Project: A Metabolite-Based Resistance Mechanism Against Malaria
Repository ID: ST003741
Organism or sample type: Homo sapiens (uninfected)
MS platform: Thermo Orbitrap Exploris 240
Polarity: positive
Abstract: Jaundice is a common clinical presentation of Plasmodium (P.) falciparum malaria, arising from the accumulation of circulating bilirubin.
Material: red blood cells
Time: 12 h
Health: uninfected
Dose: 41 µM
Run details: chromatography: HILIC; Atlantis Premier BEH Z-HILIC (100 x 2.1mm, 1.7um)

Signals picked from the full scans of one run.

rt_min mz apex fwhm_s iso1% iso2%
16.75 851.8854 2.3e5 10 - -
16.75 146.0297 1.9e5 5 - -
16.77 723.3825 6.1e5 6 - -
16.77 891.7631 6.0e5 15 - -
16.77 800.7343 5.6e5 12 51 -
16.77 799.8389 3.7e5 15 - -
16.77 848.9957 3.7e5 8 100 -
16.77 894.7017 3.5e5 10 - -
16.77 851.4986 3.5e5 10 - -
16.77 760.7992 3.2e5 6 - -
16.77 801.8925 3.0e5 10 - -
16.77 802.8902 3.0e5 6 - -
16.77 848.9398 2.8e5 6 - -
16.77 892.5267 2.7e5 16 - -
16.77 847.7750 2.3e5 15 - -
16.77 898.4057 2.1e5 7 - -
16.78 758.3001 5.9e5 19 - -
16.78 888.1158 5.3e5 6 - -
16.78 846.4407 4.5e5 18 - -
16.78 798.6317 4.1e5 19 - -
16.78 887.8799 3.8e5 12 - -
16.78 795.9997 3.6e5 18 - -
16.78 845.3847 3.4e5 12 67 -
16.78 887.5256 3.0e5 9 - -
16.78 802.8393 2.8e5 8 - -
16.78 845.3309 2.7e5 12 78 -
16.78 839.3311 2.4e5 9 136 -
16.78 722.3334 2.4e5 14 - -
16.78 848.7743 2.2e5 14 - -
16.80 799.5784 5.4e5 19 - -
16.80 844.7738 4.2e5 11 - -
16.80 894.5845 3.6e5 21 - -
16.80 800.8390 3.5e5 18 - -
16.80 894.9371 2.6e5 8 - -
16.80 793.2612 2.5e5 10 - -
16.80 888.6446 2.5e5 7 - -
16.80 892.6468 1.9e5 8 - -
16.80 854.0528 1.4e5 9 - -
16.81 758.5007 5.9e5 16 - -
16.81 794.6303 5.0e5 18 - -
16.81 839.3861 4.2e5 14 78 -
16.81 228.1955 3.9e5 195 - -
16.81 848.8299 3.8e5 11 97 -
16.81 896.0551 3.4e5 8 - -
16.81 760.1482 2.7e5 11 - -
16.81 896.1111 2.1e5 7 - -
16.81 795.1528 1.7e5 5 - -
16.83 842.8881 6.7e5 18 - -
16.83 757.6021 4.9e5 9 - -
16.83 760.5987 4.8e5 6 - -
16.83 838.2752 3.2e5 33 - -
16.83 799.7881 3.1e5 19 - -
16.83 846.0510 2.7e5 14 - -
16.83 803.2598 2.5e5 9 - -
16.83 895.9955 2.3e5 7 - -
16.83 896.5253 2.2e5 13 - -
16.83 885.6340 2.0e5 8 - -
16.83 764.4460 1.4e5 9 - -
16.84 844.1643 3.6e5 7 - -
16.84 760.3995 2.7e5 8 - -
16.84 889.1758 2.1e5 11 - -
16.84 887.1733 2.0e5 12 - -
16.84 896.9379 1.6e5 7 - -
16.86 844.8300 6.4e5 16 - -
16.86 756.4999 3.3e5 28 - -
16.86 779.7004 3.1e5 38 - -
16.86 839.9981 2.7e5 35 - -
16.86 847.8884 2.3e5 12 - -
16.86 794.5254 2.3e5 17 - -
16.86 843.2202 1.8e5 7 - -
16.87 797.5788 5.2e5 7 - -
16.87 800.6304 3.7e5 22 - -
16.87 805.6345 3.1e5 41 - -
16.87 889.4693 2.8e5 6 - -
16.87 794.1571 2.3e5 10 - -
16.87 885.5765 2.2e5 6 - -
16.87 759.9983 1.8e5 9 - -
16.87 803.6280 1.4e5 8 - -
16.89 891.7036 4.6e5 7 - -
16.89 797.8424 3.4e5 15 - -
16.89 838.3303 2.7e5 16 - -
16.89 887.1147 2.3e5 6 - -
16.89 845.7704 2.2e5 6 - -
16.89 886.9371 1.4e5 7 - -
16.91 894.4646 3.6e5 7 - -
16.91 800.3134 3.6e5 29 - -
16.91 837.4411 3.2e5 30 - -
16.91 839.4975 2.7e5 11 - -
16.91 723.2886 2.7e5 8 - -
16.91 887.2328 2.4e5 13 - -
16.91 847.4394 2.3e5 10 - -
16.91 93.4945 2.3e5 39 - -
16.91 812.9516 1.7e5 9 - -
16.92 805.4742 3.9e5 11 - -
16.92 802.3126 3.0e5 14 - -
16.92 896.5838 2.9e5 20 - -
16.92 889.3505 2.8e5 10 - -
16.92 857.2680 2.6e5 15 - -
16.92 802.8927 2.3e5 6 - -
16.92 88.5855 1.5e5 22 - -
16.94 846.8852 5.4e5 9 - -
16.94 721.1446 4.6e5 21 - -
16.94 800.1031 4.2e5 15 - -
16.94 794.8934 4.0e5 32 - -
16.94 893.9954 3.2e5 10 - -
16.94 858.2820 2.6e5 35 - -
16.94 837.8871 2.5e5 26 - -
16.94 798.8925 2.4e5 11 - -
16.94 760.2476 2.3e5 8 - -
16.94 792.2087 2.3e5 14 - -
16.94 797.6847 2.2e5 13 - -
16.94 839.2218 2.2e5 9 - -
16.94 794.9996 2.2e5 24 - -
16.94 803.4185 1.9e5 4 - -
16.94 802.6819 1.7e5 7 - -
16.94 755.1993 1.6e5 17 - -
16.94 60.0443 1.6e5 12 - -
16.94 839.8875 1.5e5 7 - -
16.94 72.0806 1.4e5 11 - -
16.95 757.6525 4.0e5 6 - -
16.95 841.9991 3.8e5 28 - -
16.95 779.3355 2.8e5 13 - -
16.95 850.6140 2.5e5 12 - -
16.95 846.1640 2.0e5 5 93 -
16.95 760.3482 1.6e5 8 - -
16.97 797.5279 6.4e5 15 - -
16.97 840.9448 6.2e5 26 - -
16.97 850.3361 4.1e5 34 - -
16.97 756.9510 2.8e5 26 - -
16.97 793.8921 2.5e5 7 - -
16.97 845.9971 2.5e5 15 - -
16.98 892.9393 3.5e5 12 71 -
16.98 802.4178 3.1e5 25 - -
16.98 838.6098 2.7e5 17 - -
16.98 843.1095 2.6e5 27 - -
16.98 797.6329 2.5e5 19 - -
16.98 848.1066 1.7e5 8 - -
16.98 754.2996 1.6e5 7 - -
17.00 795.9471 2.0e5 9 - -
17.00 837.2755 1.9e5 4 - -
17.00 723.3362 1.9e5 11 - -
17.00 714.7252 1.6e5 9 - -
17.01 843.2755 3.7e5 23 - -
17.01 802.2076 2.4e5 12 - -
17.01 793.2092 2.2e5 8 - -
17.01 889.2334 2.0e5 7 - -
17.01 795.0519 1.6e5 6 - -
17.03 796.4220 4.7e5 25 - -
17.03 805.5305 3.4e5 8 - -
17.03 758.0508 2.9e5 18 - -
17.03 799.8917 2.9e5 23 - -
17.03 805.4244 2.4e5 21 - -
17.03 797.7370 2.3e5 14 - -
17.03 892.8212 2.3e5 20 - -
17.03 893.7030 2.2e5 11 - -
17.03 887.5263 2.2e5 18 - -
17.03 889.0568 2.1e5 23 - -
17.03 756.3510 1.7e5 8 - -
17.03 754.4495 1.7e5 5 - -
17.04 800.4715 3.8e5 12 - -
17.04 795.5790 3.7e5 26 - -
17.04 779.5179 3.6e5 16 - -
17.04 837.3862 3.6e5 13 - -
17.04 796.6844 3.3e5 20 - -
17.04 802.1555 3.0e5 6 - -
17.04 794.1039 3.0e5 22 - -
17.04 794.4725 2.9e5 26 - -
17.04 892.8787 2.6e5 28 - -
17.04 839.3334 2.5e5 15 - -
17.04 760.0978 2.5e5 13 - -
17.04 837.2207 2.5e5 13 - -
17.04 838.4980 2.3e5 14 245 -
17.04 802.4707 2.1e5 5 - -
17.04 801.4206 2.0e5 9 - -
17.04 886.5257 1.9e5 11 - -
17.04 795.6303 1.9e5 15 - -
17.04 886.5865 1.8e5 11 - -
17.06 796.3694 5.2e5 10 - -
17.06 840.7219 4.3e5 11 - -
17.06 857.3684 3.9e5 23 - -
17.06 797.8951 3.6e5 17 - -
17.06 858.3372 3.5e5 15 - -
17.06 857.5692 3.3e5 13 - -
17.06 894.3476 3.0e5 8 - -
17.06 805.4761 2.7e5 12 - -
17.06 795.4740 2.6e5 15 - -
17.06 847.2191 2.5e5 7 - -
17.06 801.3128 2.4e5 14 - -
17.06 889.4093 2.1e5 13 - -
17.06 889.2906 1.7e5 6 - -
17.06 88.5797 1.7e5 34 - -
17.06 93.4575 1.5e5 27 - -
17.08 779.6092 4.7e5 13 - -
17.08 858.2269 3.7e5 23 - -
17.08 888.4695 3.5e5 21 - -
17.08 795.5262 3.2e5 22 - -
17.08 896.8210 3.1e5 12 - -
17.08 896.6432 2.9e5 28 - -
17.08 857.1681 2.8e5 8 - -
17.08 850.1699 2.6e5 14 - -
